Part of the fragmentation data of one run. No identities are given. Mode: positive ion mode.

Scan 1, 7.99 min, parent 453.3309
MAJOR (over 50%) at m/z 453.3255.
MODERATE (15 to 50%) at m/z 170.0829 175.1518 205.2127 245.2409 407.3742 409.3068 413.2400 427.3673 437.3769 451.3644.
MINOR (up to 15%) at m/z 121.1050 191.1823 203.1753 217.1480 240.1941 277.2065 379.2473 387.2655 435.3671 438.3260 451.4266.

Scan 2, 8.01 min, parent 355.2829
MAJOR (over 50%) at m/z 331.3138.
MODERATE (15 to 50%) at m/z 107.0827 111.1164 147.0746 168.0732 258.1778 277.2025 313.3009 320.2870 331.2535 332.3460.
MINOR (up to 15%) at m/z 198.9026.

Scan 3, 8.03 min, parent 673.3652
MAJOR (over 50%) at m/z 673.3585.
MODERATE (15 to 50%) at m/z 117.0874 407.1941.
MINOR (up to 15%) at m/z 87.0420 95.0454 115.0493 115.0752 175.1189 175.1384 233.1682 274.2218 291.2238 341.1171 349.2582 389.2426 408.2095 505.3323 523.3919 563.3748 617.3002 670.9816 671.4674.

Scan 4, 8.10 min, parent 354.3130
MAJOR (over 50%) at m/z 295.3089 331.3090 332.3096.
MODERATE (15 to 50%) at m/z 190.8441 194.8029 198.0144 199.1390 289.1682 307.2559 319.2008 319.7084 351.1567.

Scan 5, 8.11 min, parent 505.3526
MAJOR (over 50%) at m/z 505.3496.
MINOR (up to 15%) at m/z 93.0722 151.1075 189.1391 219.0616 219.1378 221.1517 249.1044 269.1661 273.1908 309.1825 322.1487 333.2979 411.3578 427.3129 463.3663 467.3773 469.3911 481.3516 482.3710 503.3712 503.4029.

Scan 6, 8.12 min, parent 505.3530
MAJOR (over 50%) at m/z 505.3476.
MINOR (up to 15%) at m/z 112.0551 138.9876 139.1139 149.0968 179.2232 187.0809 195.1417 199.1320 219.1055 251.1318 277.1693 295.2220 353.2693 409.3296 442.3591 463.3504 467.3316 481.3700 483.3414 484.3783 503.3316.

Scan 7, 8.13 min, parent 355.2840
MAJOR (over 50%) at m/z 83.0824 131.0906 185.1331 222.0454 253.1868 259.1747 311.2573 314.2824 331.2345 331.3034 332.3170 335.2484.
MODERATE (15 to 50%) at m/z 137.1305 163.0853 217.8098 295.9449 326.8505 330.9791 334.3625 335.1827 349.3189 353.1925.

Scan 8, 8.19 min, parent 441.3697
MAJOR (over 50%) at m/z 441.3633.
MINOR (up to 15%) at m/z 85.0643 95.0875 109.0978 135.0800 143.0673 149.1324 159.1152 201.0624 257.2428 271.2512 273.2715 287.2399 289.2148 300.1836 303.1892 343.2993 403.3568 423.4196 426.3456 439.3245 439.3965.

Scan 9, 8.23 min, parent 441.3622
MAJOR (over 50%) at m/z 439.3550 441.3648.
MODERATE (15 to 50%) at m/z 83.0803 93.0723 161.1038 161.1288 177.1317 189.1636 201.1523 229.2064 231.2191 237.1721 269.1798 273.1957 421.3236 422.3638 424.3681 425.3401 439.2862.
MINOR (up to 15%) at m/z 217.1093 319.1764 344.2419.

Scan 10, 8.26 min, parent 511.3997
MAJOR (over 50%) at m/z 511.4001.
MODERATE (15 to 50%) at m/z 97.1039 173.1005 182.0976 245.1645 269.0320 279.1906 355.2780 509.3595 509.4152.
MINOR (up to 15%) at m/z 189.1215 195.1641 308.8448 327.1847 347.8025 358.4346 399.3140 436.3558 474.4102 479.3859 491.2704 508.3882.

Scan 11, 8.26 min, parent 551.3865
MAJOR (over 50%) at m/z 549.3741.
MODERATE (15 to 50%) at m/z 173.1337 211.1837 221.1145 246.0395 251.1638 266.2245 269.1271 270.1518 282.1750 443.3033 455.3527 477.2213 517.4471 548.3807 549.2938 549.4275.
MINOR (up to 15%) at m/z 265.0625 293.9337 333.6826 469.2728 548.5198.

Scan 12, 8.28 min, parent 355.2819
MAJOR (over 50%) at m/z 95.0903 169.0824 173.1241 197.1347 226.1670 227.2052 331.3018 332.3056.
MODERATE (15 to 50%) at m/z 345.2681 353.2756.

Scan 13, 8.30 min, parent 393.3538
MAJOR (over 50%) at m/z 393.3529.
MODERATE (15 to 50%) at m/z 83.0843 91.0539 97.1026 98.1084 107.0869 109.0590 133.0904 157.1044 160.1150 161.1310 173.1068 179.1840 201.1231 203.1731 253.2047 295.2303 296.2377 337.2430.
MINOR (up to 15%) at m/z 81.0761 139.1133 175.1469.

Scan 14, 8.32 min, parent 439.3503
MAJOR (over 50%) at m/z 100.0354 140.1080 183.0997 205.1929 209.1300 217.1990 281.2524 287.2385 301.1981 422.3564 423.3547.
MODERATE (15 to 50%) at m/z 139.1168 163.1549 177.1201 217.1555 225.1627 265.2145 265.2622 326.2985 341.2397 423.3959 437.3547.

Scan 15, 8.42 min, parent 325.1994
MAJOR (over 50%) at m/z 163.1489 189.1698 323.1595.
MODERATE (15 to 50%) at m/z 201.1073 201.2581.

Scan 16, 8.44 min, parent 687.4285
MAJOR (over 50%) at m/z 297.0286 315.0352 427.1455.
MODERATE (15 to 50%) at m/z 95.0712 115.0741 117.0895 180.0432 190.9925 207.0329 215.1427 225.0327 252.0168 313.0255 371.0989 425.1500 428.1524 483.2314 539.2748 557.3062 613.3517 667.5051 685.4938.

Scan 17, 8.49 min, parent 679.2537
MAJOR (over 50%) at m/z 337.1052 365.1326.
MODERATE (15 to 50%) at m/z 338.1134 366.1444.
MINOR (up to 15%) at m/z 97.1031 109.0174 117.0919 119.0876 121.1051 151.1150 266.0877 267.1601 279.2200 338.0815 352.2219 399.2428 413.3458 423.2422 577.4062 677.4199 677.4609 677.5026.

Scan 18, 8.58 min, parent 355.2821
MAJOR (over 50%) at m/z 355.2857.
MODERATE (15 to 50%) at m/z 279.2216.
MINOR (up to 15%) at m/z 95.0800 176.1296 185.0482 197.0755 319.2009 353.2648 353.2908.

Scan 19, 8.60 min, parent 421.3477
MAJOR (over 50%) at m/z 180.9980 191.1829 193.1585 231.1621 293.1159 349.1820.
MODERATE (15 to 50%) at m/z 135.1153 161.0984 163.0798 171.1195 173.1311 187.1094 191.1637 203.1438 239.1011 239.1764 244.1874 269.2278 283.1614 284.3176 402.3076 403.3494.

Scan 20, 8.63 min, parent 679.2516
MAJOR (over 50%) at m/z 365.1358.
MODERATE (15 to 50%) at m/z 337.0733 337.1082 338.0919 366.1423 677.4895.
MINOR (up to 15%) at m/z 189.1040 234.1151 270.0281 331.2084 360.1447 365.1802 366.0954 380.0245 425.2333 487.2731 524.3793 524.4380 676.3685 676.4528 676.4861 677.3995.

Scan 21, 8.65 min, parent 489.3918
MAJOR (over 50%) at m/z 489.3876.
MODERATE (15 to 50%) at m/z 133.0907 231.1298 233.1591 429.3853 487.3583.
MINOR (up to 15%) at m/z 179.1396 186.1597 207.1016 217.1351 219.1161 233.1046 251.3060 294.2428 304.2373 310.8100 392.3010 445.3430 448.2999 451.3373 486.4026 487.4322.

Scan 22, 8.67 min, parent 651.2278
MAJOR (over 50%) at m/z 337.1080.
MODERATE (15 to 50%) at m/z 338.1075 649.4638 649.5186.
MINOR (up to 15%) at m/z 198.1150 227.1229 249.1482 263.1236 263.1670 295.2020 307.2362 314.2049 338.0820 339.1224 343.3265 347.1693 360.3034 631.4333 633.4838 648.4792 648.5402 649.2893.

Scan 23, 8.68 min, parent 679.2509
MAJOR (over 50%) at m/z 365.1426.
MODERATE (15 to 50%) at m/z 337.1053 338.1082 366.1315 677.4949.
MINOR (up to 15%) at m/z 163.1105 179.0284 186.0888 211.0346 221.1162 251.2042 262.2580 277.1998 335.3203 353.2276 389.2399 392.2576 396.2804 403.2552 423.2302 468.3426 519.2586.

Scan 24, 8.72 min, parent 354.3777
MAJOR (over 50%) at m/z 121.0996 199.1620 229.1811 277.2502 285.3019 313.2999.
MODERATE (15 to 50%) at m/z 194.1072 213.0677 282.1515 337.2609 350.8344.

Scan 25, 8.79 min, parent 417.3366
MAJOR (over 50%) at m/z 85.1001 145.0662 149.0025 149.0354 149.9657 165.1064 193.1611 275.1802 401.3734 404.6699 415.2716 415.3232.
MODERATE (15 to 50%) at m/z 263.2533 373.1951.

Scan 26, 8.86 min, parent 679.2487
MAJOR (over 50%) at m/z 337.1048 365.1297.
MODERATE (15 to 50%) at m/z 295.1182 295.1973 335.2376 338.0875 366.1414 377.2882 495.2664 551.3337 663.4517 677.4481 677.4797.
MINOR (up to 15%) at m/z 137.1411 209.0880 234.0791 261.1197 293.1910 327.2207 375.2616 439.1819 676.4916.

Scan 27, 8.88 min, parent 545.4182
MAJOR (over 50%) at m/z 261.1435 545.4169.
MINOR (up to 15%) at m/z 83.0524 97.0641 99.0414 121.0946 151.0633 163.1139 180.0684 193.1444 261.0946 262.1467 263.9733 264.2689 291.2001 292.1983 337.1053 337.1351 407.2917 423.3584 430.3680 543.3770.

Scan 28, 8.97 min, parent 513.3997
MAJOR (over 50%) at m/z 191.1829 203.1829 513.3966.
MODERATE (15 to 50%) at m/z 189.1622 249.1923 261.1881 263.2029 453.3450 453.3781 511.4352.
MINOR (up to 15%) at m/z 147.0996 161.1376 163.1354 192.1891 215.1780 231.2160 236.1665 244.1534 247.1758 393.3546 454.3185 454.3664.

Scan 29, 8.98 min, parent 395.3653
MAJOR (over 50%) at m/z 395.3650.
MODERATE (15 to 50%) at m/z 123.1121 161.1322.
MINOR (up to 15%) at m/z 95.0915 139.1514 145.1041 171.1202 173.0909 173.1292 200.1792 201.1515 209.1232 212.1728 217.1403 243.1607 253.1745 275.2627 331.2582 338.0983 377.3198 393.2419 393.3570.

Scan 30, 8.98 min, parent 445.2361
MAJOR (over 50%) at m/z 443.3371 445.2407.
MODERATE (15 to 50%) at m/z 95.0870 121.0737 149.1149 176.9950 187.0433 193.1811 197.0593 307.1791 315.0808 333.0953 333.1306 366.2843 384.3975 428.3162 429.3819.
MINOR (up to 15%) at m/z 197.0889 384.3401 409.3777 425.3888 443.4006.

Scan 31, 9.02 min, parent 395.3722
MAJOR (over 50%) at m/z 155.1714 159.1200 219.1363 295.1946 393.3013.
MODERATE (15 to 50%) at m/z 133.1049 173.1347 185.1093 195.2033 241.1386 251.2309 254.1635 268.1635 268.1869 286.2682 337.0893 348.1619 359.1168 359.2327 359.3390 377.2954 377.3330.

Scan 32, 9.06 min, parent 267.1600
MAJOR (over 50%) at m/z 95.0798 98.0684 168.1255 178.0920 231.1395 249.1568.
MODERATE (15 to 50%) at m/z 105.0493.

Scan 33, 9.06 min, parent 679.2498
MAJOR (over 50%) at m/z 365.1366.
MODERATE (15 to 50%) at m/z 337.1084 366.1441.
MINOR (up to 15%) at m/z 234.1793 253.1404 267.1257 307.1943 337.0190 338.1044 363.2663 365.0713 366.0793 379.2646 607.4152 661.6714 663.4586 675.4885 676.4470 676.4946 677.4370 677.4907 677.5619.

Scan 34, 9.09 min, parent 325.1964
MAJOR (over 50%) at m/z 325.1967.
MODERATE (15 to 50%) at m/z 323.2653.
MINOR (up to 15%) at m/z 249.1278 295.1240.

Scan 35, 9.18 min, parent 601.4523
MAJOR (over 50%) at m/z 317.1719.
MODERATE (15 to 50%) at m/z 411.3627.
MINOR (up to 15%) at m/z 110.9804 279.2222 295.2396 296.1779 315.1506 318.1243 318.1761 319.1762 319.1954 345.1950 360.2622 365.1341 411.3125 412.3621 413.3695 598.4568 598.4834 599.3196 599.3485 599.4196.

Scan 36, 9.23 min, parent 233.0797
MAJOR (over 50%) at m/z 233.0788.
MINOR (up to 15%) at m/z 158.0305.

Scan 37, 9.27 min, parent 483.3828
MAJOR (over 50%) at m/z 201.2058 222.1613 227.1447 246.0287 437.3842 481.4095.
MODERATE (15 to 50%) at m/z 205.1703 257.1333 319.2559 362.9709 465.4725 480.4142.

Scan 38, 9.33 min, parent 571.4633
MAJOR (over 50%) at m/z 411.3620.
MODERATE (15 to 50%) at m/z 261.1455 411.3325 412.3691.
MINOR (up to 15%) at m/z 115.0737 151.0665 168.1481 189.1160 253.1973 267.2045 273.2562 287.1621 299.2433 332.2278 337.1039 363.9499 411.2847 412.3029 413.3595 568.4172 568.4818 568.5798.

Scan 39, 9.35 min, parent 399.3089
MAJOR (over 50%) at m/z 399.3061.
MINOR (up to 15%) at m/z 145.1123 184.0993 198.0876 275.2839 284.1920 337.1011 355.2331 373.4588 381.3040 397.3426.

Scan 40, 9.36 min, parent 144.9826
MAJOR (over 50%) at m/z 121.9679 144.9810.
MINOR (up to 15%) at m/z 103.9733 122.9712 131.9604.

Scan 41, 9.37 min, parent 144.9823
MAJOR (over 50%) at m/z 121.9644 144.9813.
MODERATE (15 to 50%) at m/z 131.9666.

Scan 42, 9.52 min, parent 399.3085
MAJOR (over 50%) at m/z 161.1342 233.0496 299.1418 397.2884 397.3274.
MODERATE (15 to 50%) at m/z 90.1235 289.9131 293.8083 351.1663 379.2322.

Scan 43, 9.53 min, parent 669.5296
MAJOR (over 50%) at m/z 669.5272.
MINOR (up to 15%) at m/z 149.0916 195.1779 198.2504 228.1974 229.1932 235.1795 269.1387 296.2221 311.1963 325.1978 343.0811 344.2166 368.2511 389.2196 395.3252 441.3331 469.4135 637.3038 653.5739 667.4702 667.5165.

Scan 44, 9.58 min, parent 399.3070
MAJOR (over 50%) at m/z 97.0653 217.1571 227.1921 229.2057 337.1111 397.2983 397.3867.
MODERATE (15 to 50%) at m/z 109.0396 163.0612 168.9226 217.1994 233.2161 244.2076 297.2620 313.2769 381.3488 397.3384.
MINOR (up to 15%) at m/z 288.0875.

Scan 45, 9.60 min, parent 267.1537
MAJOR (over 50%) at m/z 249.1231 249.1492.

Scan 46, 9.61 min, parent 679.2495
MAJOR (over 50%) at m/z 365.1354.
MODERATE (15 to 50%) at m/z 337.1044 366.1432 677.5389.
MINOR (up to 15%) at m/z 121.1022 153.1577 179.1589 221.1223 227.1659 227.2016 269.2279 275.1699 281.1678 337.0421 338.1082 366.0731 367.0911 367.1177 367.1463 426.2701 677.3217 677.5873.

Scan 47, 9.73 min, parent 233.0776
MAJOR (over 50%) at m/z 233.0772.
MODERATE (15 to 50%) at m/z 188.1478.
MINOR (up to 15%) at m/z 132.1366.

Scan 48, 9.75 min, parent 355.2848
MAJOR (over 50%) at m/z 355.2820.
MINOR (up to 15%) at m/z 219.8923 222.0843 279.2053 280.1942 297.2636 302.3388 353.1983.

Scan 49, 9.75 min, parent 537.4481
MAJOR (over 50%) at m/z 537.4467.
MINOR (up to 15%) at m/z 107.8746 133.1714 139.0541 153.0404 231.7355 263.2366 282.2842 300.3082 309.2827 329.2323 365.2831 367.2771 408.7988 444.7810 490.7132 520.3616 520.4910 534.6747 534.9327 535.3242.

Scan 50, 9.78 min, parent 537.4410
MAJOR (over 50%) at m/z 193.1041 196.1341 198.1292 199.7780 319.7615 331.1946 449.9116 497.2444 534.3635 535.2385 535.3001 535.4059.
MODERATE (15 to 50%) at m/z 201.2516 246.7264 408.2982 499.7673 507.9049.

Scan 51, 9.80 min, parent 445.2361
MAJOR (over 50%) at m/z 259.0380 389.1677 443.3465.
MODERATE (15 to 50%) at m/z 177.0383 241.0315 315.1040 337.1023 343.1447 372.1406 442.3608.
MINOR (up to 15%) at m/z 179.0812.

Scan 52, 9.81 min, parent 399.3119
MAJOR (over 50%) at m/z 399.3095.
MINOR (up to 15%) at m/z 105.0917 294.6888 337.1070 383.3154 397.2071.

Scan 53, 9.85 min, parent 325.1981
MAJOR (over 50%) at m/z 325.1975.
MODERATE (15 to 50%) at m/z 323.2970.
MINOR (up to 15%) at m/z 225.8387 264.2093 267.1660 309.2219 323.1798.

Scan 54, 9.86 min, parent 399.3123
MAJOR (over 50%) at m/z 161.1234 183.2168 192.8984 210.2286 235.0928 280.1407 297.2507 338.1091 391.9793 397.3912.
MODERATE (15 to 50%) at m/z 99.9100 289.3445 397.2177.

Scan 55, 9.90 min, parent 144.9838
MAJOR (over 50%) at m/z 121.9663 144.9856.
MINOR (up to 15%) at m/z 103.9566 131.9459 132.9627.

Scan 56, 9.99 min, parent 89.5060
MAJOR (over 50%) at m/z 87.0047.
MINOR (up to 15%) at m/z 77.9951 81.9419.

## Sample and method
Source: Homo sapiens
Mass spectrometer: maXis
Material: skin swab
Clinical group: deceased
Extract: 80% methanol
Method: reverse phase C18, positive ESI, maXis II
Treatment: decomposition of donor body outdoors
Dataset: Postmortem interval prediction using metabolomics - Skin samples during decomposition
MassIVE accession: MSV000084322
